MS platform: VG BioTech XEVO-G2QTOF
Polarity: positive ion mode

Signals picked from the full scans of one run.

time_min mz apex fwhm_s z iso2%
5.75 157.122 1.9e2 9 - -
5.75 613.279 1.7e2 19 - -
5.75 603.171 1.5e2 13 - -
5.75 395.328 1.3e2 11 - -
5.77 523.198 1.7e2 3 - -
5.77 182.984 1.4e2 8 - -
5.78 567.217 5.2e2 11 - -
5.78 169.087 5.0e2 7 - -
5.78 579.185 4.4e2 4 - -
5.78 639.183 3.1e2 7 - -
5.78 481.226 2.2e2 8 - -
5.78 541.234 1.3e2 14 - -
5.80 541.215 4.2e2 9 - -
5.80 169.085 3.4e2 11 - -
5.80 772.249 1.6e2 10 - -
5.80 1194.402 1.5e2 3 - -
5.80 130.045 1.4e2 10 - -
5.81 579.204 2.1e2 12 - -
5.81 586.180 1.3e2 23 - -
5.81 183.138 1.3e2 10 - -
5.81 153.090 1.3e2 8 - -
5.82 533.206 3.4e2 9 - -
5.82 405.245 3.3e2 7 - -
5.82 581.216 2.2e2 17 - -
5.82 632.285 1.8e2 11 - -
5.82 633.283 1.6e2 8 - -
5.82 201.165 1.5e2 24 - -
5.86 1022.386 5.8e2 6 - -
5.86 747.135 5.0e2 12 - -
5.86 221.190 3.3e2 11 - -
5.86 612.273 2.9e2 12 - -
5.86 749.136 2.8e2 11 - -
5.86 451.241 2.4e2 9 - -
5.86 581.201 2.3e2 14 - -
5.86 614.256 1.4e2 16 - -
5.89 745.136 3.9e2 11 - -
5.89 612.255 2.9e2 12 - -
5.89 219.172 1.6e2 10 - -
5.91 651.186 3.4e2 13 - -
5.91 552.225 3.1e2 8 - -
5.91 614.284 2.2e2 8 1 -
5.91 721.122 1.9e2 11 - -
5.91 171.137 1.3e2 19 - -
5.93 644.396 3.3e2 7 - -
5.93 493.194 2.5e2 13 - -
5.93 555.264 2.2e2 6 - -
5.93 239.164 1.9e2 14 - -
5.93 749.154 1.6e2 11 - -
5.93 751.128 1.2e2 10 - -
5.95 109.099 1.7e2 7 - -
5.99 110.020 4.1e2 9 - -
5.99 128.951 1.9e2 5 - -
5.99 135.118 1.7e2 8 - -
6.00 287.236 5.3e2 4 - -
6.00 102.013 1.8e2 8 - -
6.00 251.145 1.6e2 9 - -
6.00 241.186 1.2e2 8 - -
6.02 611.262 5.1e2 4 - -
6.02 673.262 1.7e2 4 - -
6.04 1091.351 5.7e2 5 - -
6.04 441.145 4.2e2 6 - -
6.04 302.570 3.7e2 7 - -
6.04 304.069 2.3e2 4 - -
6.04 525.159 2.1e2 3 - -
6.04 659.242 2.1e2 4 - -
6.04 364.019 1.8e2 6 - -
6.05 441.159 5.5e2 6 - -
6.05 526.209 4.4e2 11 - -
6.05 324.077 4.2e2 5 1 -
6.05 570.238 4.0e2 8 - -
6.05 304.565 3.2e2 5 - -
6.05 597.245 3.0e2 8 - -
6.05 525.185 2.8e2 7 - -
6.05 579.240 2.3e2 6 - -
6.05 569.242 2.0e2 4 - -
6.05 551.238 1.8e2 11 - -
6.05 290.088 1.7e2 12 - -
6.05 526.176 1.2e2 5 - -
6.05 81.069 1.2e2 5 - -
6.07 133.102 3.7e2 5 - -
6.07 560.296 3.7e2 4 - -
6.07 537.254 3.2e2 7 - -
6.07 155.070 3.1e2 5 - -
6.07 147.077 1.9e2 7 - -
6.08 441.298 3.6e2 3 - -
6.08 547.205 3.2e2 5 - -
6.08 561.304 2.5e2 4 - -
6.08 130.049 2.4e2 6 - -
6.08 579.197 1.3e2 9 - -
6.08 171.993 1.3e2 6 - -
6.08 581.199 1.3e2 9 - -
6.12 628.264 2.7e2 5 - -
6.12 604.186 2.5e2 4 - -
6.12 495.210 1.3e2 5 - -
6.12 620.214 1.3e2 5 - -
6.12 182.964 1.3e2 9 - -
6.13 543.199 2.2e2 5 - -
6.13 453.264 1.6e2 6 - -
6.13 133.061 1.5e2 13 - -
6.13 423.291 1.3e2 8 - -
6.13 603.192 5.3e2 7 - -
6.13 543.183 2.8e2 2 - -
6.13 459.307 1.5e2 5 - -
6.13 184.982 1.4e2 6 - -
6.14 510.189 5.1e2 5 - -
6.14 527.190 3.8e2 2 - -
6.14 454.263 1.6e2 6 - -
6.14 465.229 1.3e2 2 - -
6.14 603.178 3.9e2 5 - -
6.14 544.208 3.7e2 2 - -
6.14 130.008 3.2e2 7 - -
6.14 130.967 2.9e2 2 - -
6.14 147.074 1.8e2 7 - -
6.14 547.195 1.2e2 6 - -
6.15 593.215 1.8e2 2 - -
6.15 143.039 1.6e2 8 - -
6.15 251.144 2.9e2 2 - -
6.15 593.203 2.7e2 3 - -
6.15 616.276 2.1e2 2 - -
6.15 147.932 1.8e2 6 - -
6.15 625.250 1.7e2 3 - -
6.16 169.977 3.3e2 18 - -
6.16 90.506 2.4e2 2 - -
6.16 604.195 1.4e2 3 - -
6.16 186.960 1.3e2 3 - -
6.17 561.280 2.6e2 3 - -
6.17 585.280 1.3e2 5 - -
6.18 585.179 5.0e2 14 1 -
6.18 616.298 2.7e2 6 - -
6.18 609.189 1.5e2 2 - -
6.19 634.306 5.2e2 5 - -
6.19 226.179 2.1e2 3 - -
6.19 149.932 1.9e2 7 - -
6.19 689.328 1.7e2 3 - -
6.19 425.307 1.7e2 3 - -
6.19 407.292 1.3e2 3 - -
6.20 585.191 2.9e2 3 - -
6.20 128.950 2.1e2 4 - -
6.20 139.988 1.6e2 3 - -
6.20 295.226 1.5e2 3 - -
6.20 553.252 1.4e2 4 - -
6.21 609.157 1.9e2 3 - -
6.21 574.271 4.0e2 2 - -
6.21 527.186 3.3e2 3 - -
6.21 689.349 2.3e2 3 - -
6.21 559.212 2.0e2 5 - -
6.21 143.040 1.5e2 15 - -
6.22 604.191 4.0e2 4 1 -
6.22 639.177 3.5e2 4 - -
6.22 541.210 3.2e2 5 - -
6.22 552.223 1.5e2 3 - -
6.22 541.189 1.5e2 3 - -
6.22 171.138 1.3e2 7 - -
6.22 635.302 1.2e2 8 - -
6.23 304.575 3.1e2 5 - -
6.23 184.986 2.5e2 15 - -
6.23 542.212 2.1e2 5 - -
6.23 186.957 1.9e2 5 - -
6.23 523.198 1.9e2 4 - -
6.23 130.969 1.3e2 3 - -
6.23 479.217 1.2e2 4 - -
6.24 616.287 2.5e2 4 - -
6.24 171.144 2.2e2 4 - -
6.24 586.178 1.7e2 4 - -
6.24 553.238 1.2e2 3 - -
6.26 567.173 2.0e2 3 - -
6.27 604.205 3.0e2 8 - -
6.27 609.165 2.5e2 7 - -
6.27 528.229 1.3e2 6 - -
6.27 1082.741 1.2e2 10 - -
6.28 1083.034 1.5e2 6 - -
6.28 453.260 1.4e2 5 - -
6.28 537.212 1.4e2 3 - -
6.28 329.248 1.3e2 3 - -
6.29 158.002 4.8e2 32 - -
6.29 527.194 3.5e2 4 - -
6.29 565.199 3.2e2 2 - -
6.29 481.229 3.2e2 2 - -
6.29 91.504 1.3e2 7 - -
6.29 420.224 5.6e2 2 - -
6.29 565.219 4.3e2 3 1 -
6.29 745.330 2.8e2 4 - -
6.29 139.990 2.5e2 2 - -
6.29 169.122 1.9e2 14 - -
6.29 373.138 1.8e2 3 - -
6.29 1076.317 1.4e2 5 - -
6.30 441.157 4.0e2 4 - -
6.30 516.264 2.1e2 2 - -
6.30 724.403 1.9e2 2 - -
6.30 137.131 3.7e2 3 - -
6.30 689.352 3.5e2 6 - -
6.30 459.310 2.8e2 4 - -
6.30 402.660 1.9e2 3 - -
6.30 188.958 1.8e2 13 - -
6.30 190.959 1.6e2 11 - -
6.31 441.299 5.3e2 3 - -
6.31 405.275 2.7e2 6 - -
6.31 463.212 1.5e2 3 - -
6.31 635.313 1.3e2 11 - -
6.33 597.239 2.2e2 3 - -
6.33 516.272 1.9e2 10 - -
6.33 530.298 1.8e2 8 - -
6.33 83.049 1.7e2 4 - -
6.33 195.994 1.3e2 4 - -
6.34 674.250 2.7e2 7 - -
6.34 526.203 2.5e2 7 - -
6.34 570.231 2.5e2 5 - -
6.34 507.217 2.2e2 6 - -
6.34 453.254 2.0e2 7 - -
6.34 664.276 1.6e2 3 - -
6.34 147.931 1.5e2 9 - -
6.36 158.005 5.1e2 7 - -
6.36 302.566 2.8e2 4 - -
6.36 549.164 2.3e2 6 - -
6.36 673.263 1.9e2 8 - -
6.36 571.241 1.5e2 4 - -
6.36 293.207 1.2e2 7 - -
6.38 499.228 2.0e2 6 - -
6.38 147.072 1.5e2 7 - -
6.41 483.232 3.8e2 7 - -
6.41 184.984 3.0e2 7 - -
6.41 128.949 1.9e2 8 - -
6.41 199.987 1.8e2 6 - -
6.41 190.957 1.6e2 10 - -
6.41 1082.313 1.4e2 8 - -
6.41 186.961 1.4e2 8 - -
6.41 1082.614 1.2e2 9 - -
6.42 547.198 3.2e2 9 - -
6.42 516.251 2.7e2 9 - -
6.42 130.968 1.7e2 5 - -
6.42 537.187 1.7e2 5 - -
6.42 544.297 1.6e2 4 - -
6.42 147.078 1.5e2 6 - -
6.43 616.307 1.9e2 7 - -
6.43 672.281 1.3e2 3 - -
6.44 544.230 2.1e2 4 - -
6.44 531.214 1.9e2 11 - -
6.44 121.064 1.4e2 13 - -
6.45 503.204 2.0e2 6 - -
6.45 188.955 1.2e2 5 - -
6.47 537.224 3.0e2 7 - -
6.47 401.251 1.5e2 5 - -
6.49 590.203 4.9e2 6 - -
6.49 437.272 2.9e2 7 - -
6.49 604.198 2.6e2 12 - -
6.49 591.222 2.4e2 6 - -
6.49 153.125 2.3e2 5 - -
6.49 164.036 2.2e2 7 - -
6.49 391.262 2.0e2 4 - -
6.49 543.234 1.6e2 7 - -
6.49 635.337 1.3e2 5 - -
6.50 270.641 5.2e2 5 - -
6.50 300.653 5.0e2 4 - -
6.50 692.372 4.7e2 6 - -
6.50 437.265 4.3e2 6 - -
6.50 425.295 3.4e2 5 - -
6.50 541.222 3.2e2 5 - -
6.50 591.202 3.1e2 6 - -
6.50 559.221 3.0e2 5 - -
6.50 196.135 2.2e2 4 - -
6.50 438.281 1.7e2 6 - -
6.50 673.365 1.4e2 6 - -
6.53 279.647 5.4e2 4 - -
6.53 130.007 3.2e2 5 - -
6.53 130.966 2.1e2 9 - -
6.53 171.138 1.9e2 14 - -
6.53 133.059 1.7e2 7 - -
6.53 94.045 1.5e2 8 - -
6.53 148.060 1.4e2 7 - -
6.53 225.148 1.4e2 6 - -
6.53 523.187 1.3e2 9 - -
6.54 467.247 1.7e2 1 - -
6.54 139.110 1.6e2 3 - -
6.55 397.343 1.9e2 4 - -
6.55 110.020 2.8e2 16 - -
6.55 182.961 1.4e2 3 - -
6.56 113.016 1.8e2 1 - -
6.56 585.163 1.3e2 9 - -
6.56 149.932 2.2e2 6 - -
6.56 223.171 1.2e2 10 - -
6.56 130.050 4.4e2 5 - -
6.56 130.005 2.4e2 2 - -
6.56 186.955 2.2e2 8 - -
6.56 620.330 2.0e2 2 - -
6.56 199.168 1.3e2 2 - -
6.56 223.995 1.3e2 1 - -
6.56 176.090 1.2e2 5 - -
6.57 184.986 4.0e2 13 - -
6.57 251.137 2.9e2 5 - -
6.57 135.114 2.4e2 1 - -
6.57 190.957 1.7e2 3 - -
6.57 171.996 1.4e2 3 - -
6.57 154.964 1.3e2 9 - -
6.57 523.201 1.2e2 2 - -
6.57 153.129 3.2e2 1 - -
6.57 90.506 2.2e2 18 - -
6.57 143.038 1.7e2 8 - -
6.57 591.231 1.6e2 2 - -
6.57 133.059 1.4e2 3 - -
6.57 171.145 1.3e2 3 - -
6.57 223.988 1.2e2 2 - -
6.58 603.199 4.7e2 2 - -
6.58 139.987 2.3e2 8 - -
6.58 111.522 2.3e2 3 - -
6.58 102.013 1.7e2 4 - -
6.58 1082.456 1.6e2 4 - -
6.58 707.374 1.4e2 4 - -
6.58 620.297 1.4e2 2 - -
6.58 128.950 1.8e2 16 - -
6.58 1082.599 1.4e2 3 - -
6.59 91.503 1.7e2 9 - -
6.59 163.036 1.3e2 15 - -
6.60 130.964 1.7e2 8 - -
6.60 610.187 1.6e2 8 - -
6.62 551.157 5.5e2 6 - -
6.62 431.188 1.4e2 7 - -
6.64 667.142 2.3e2 5 - -
6.64 316.099 1.6e2 8 2 -
6.64 335.085 1.4e2 6 - -
6.64 133.063 1.3e2 8 - -
6.69 523.195 2.7e2 7 - -
6.69 324.095 2.5e2 8 - -
6.69 451.229 2.2e2 5 - -
6.69 546.162 1.5e2 6 - -
6.69 171.147 1.2e2 7 - -
6.69 195.995 1.2e2 8 - -
6.70 549.166 2.8e2 3 - -
6.70 184.990 1.7e2 8 - -
6.71 469.237 3.2e2 2 - -
6.71 499.236 2.1e2 3 - -
6.71 121.102 2.0e2 3 - -
6.71 691.266 1.8e2 7 - -
6.71 182.985 1.5e2 2 - -
6.71 591.231 1.5e2 8 - -
6.72 149.925 1.3e2 8 - -
6.73 195.989 1.3e2 5 - -
6.73 547.185 2.8e2 4 - -
6.73 541.216 1.7e2 6 - -
6.73 156.991 1.7e2 9 - -
6.73 512.201 1.5e2 4 - -
6.73 113.017 1.3e2 6 - -
6.74 495.214 4.9e2 4 - -
6.74 496.201 2.7e2 4 - -
6.74 599.284 2.1e2 5 - -
6.74 513.200 1.2e2 2 - -
6.74 188.959 1.2e2 7 - -
6.75 598.290 3.9e2 6 - -
6.76 435.256 5.8e2 7 1 -
6.76 278.640 5.5e2 5 - -
6.76 606.245 4.5e2 3 - -
6.76 299.648 4.0e2 2 - -
6.76 598.273 3.5e2 4 - -
6.76 595.250 2.7e2 4 - -
6.76 169.977 2.0e2 6 - -
6.76 642.256 1.8e2 4 - -
6.76 575.230 1.8e2 3 - -
6.76 465.233 1.7e2 3 - -
6.76 171.991 1.6e2 11 - -
6.76 171.150 1.3e2 8 - -
6.77 595.267 3.1e2 4 - -
6.77 691.252 2.7e2 4 - -
6.77 663.184 2.2e2 3 - -
6.77 558.254 1.7e2 7 - -
6.77 579.186 1.6e2 4 - -
6.77 164.035 1.5e2 3 - -
6.77 481.238 1.5e2 1 - -
6.77 110.019 2.4e2 9 - -
6.77 606.223 2.4e2 4 - -
6.77 204.133 2.1e2 2 - -
6.77 300.140 1.6e2 2 - -
6.77 558.266 1.4e2 4 - -
6.78 482.224 1.5e2 5 - -
6.78 190.953 1.5e2 5 - -
6.78 199.173 1.3e2 7 - -
6.79 537.191 4.0e2 4 - -
6.79 186.956 1.9e2 5 - -
6.79 544.223 1.2e2 4 - -
6.79 516.260 3.4e2 4 - -
6.79 251.141 3.1e2 7 - -
6.79 544.297 2.9e2 4 - -
6.79 596.262 2.1e2 7 - -
6.79 565.131 1.3e2 5 - -
6.82 603.358 4.5e2 5 1 -
6.82 511.198 1.9e2 3 - -
6.82 211.171 1.3e2 5 - -
6.82 131.534 1.2e2 6 - -
6.83 295.221 2.2e2 3 - -
6.83 188.955 1.8e2 5 - -
6.83 147.117 1.3e2 5 - -
6.83 223.985 1.3e2 4 - -
6.83 421.231 5.2e2 4 - -
6.83 442.297 2.9e2 5 - -
6.84 567.215 3.4e2 4 - -
6.84 423.288 3.4e2 4 - -
6.84 403.224 3.3e2 4 - -
6.84 111.518 1.9e2 9 - -
6.84 155.107 1.8e2 2 - -
6.84 497.220 1.7e2 3 - -
6.84 156.991 1.5e2 6 - -
6.85 510.179 5.1e2 6 - -
